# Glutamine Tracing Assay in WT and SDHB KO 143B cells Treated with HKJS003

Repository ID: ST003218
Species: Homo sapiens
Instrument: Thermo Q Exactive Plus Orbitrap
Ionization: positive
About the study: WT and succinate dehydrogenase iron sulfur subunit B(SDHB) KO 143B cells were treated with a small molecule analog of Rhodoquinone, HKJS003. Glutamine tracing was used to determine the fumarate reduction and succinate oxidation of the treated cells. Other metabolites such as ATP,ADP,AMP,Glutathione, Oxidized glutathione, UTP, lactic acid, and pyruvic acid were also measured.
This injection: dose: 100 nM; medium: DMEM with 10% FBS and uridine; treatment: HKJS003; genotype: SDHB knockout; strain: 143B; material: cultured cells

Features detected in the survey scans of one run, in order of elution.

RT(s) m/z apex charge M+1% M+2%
4 81.071 6.6e4 - - -
6 128.144 1.7e5 - - -
6 126.128 1.3e5 - - -
6 83.086 8.4e4 - - -
6 112.112 7.0e4 - - -
9 118.091 3.8e4 - - -
12 83.061 4.6e5 - - -
13 154.990 1.5e5 - - -
13 105.045 8.6e4 - - -
19 114.067 4.7e5 - - -
28 91.055 8.1e4 - - -
31 118.091 4.4e4 - - -
34 95.061 3.0e5 - - -
37 128.954 2.0e5 - - -
38 136.062 2.9e5 - - -
38 208.063 2.7e4 - - -
41 90.092 4.2e5 - - -
42 130.154 9.2e4 - - -
42 105.045 8.7e4 - - -
42 91.055 6.5e4 - - -
42 168.069 5.7e4 - - -
42 130.151 3.7e4 - - -
45 171.186 2.6e4 - - -
47 167.154 2.1e5 - - -
51 105.045 7.7e4 - - -
53 130.154 1.3e5 - - -
53 91.055 7.8e4 - - -
53 130.149 4.3e4 - - -
53 186.149 2.9e4 - - -
54 343.132 2.7e4 - - -
56 95.061 3.1e5 - - -
56 130.164 1.5e5 - - -
56 199.133 2.6e4 - - -
57 130.167 4.9e4 - - -
57 130.172 3.2e4 - - -
59 222.112 3.1e4 - - -
59 214.253 2.5e4 - - -
60 136.062 2.8e5 - - -
60 130.163 1.3e5 - - -
62 131.165 8.1e4 - - -
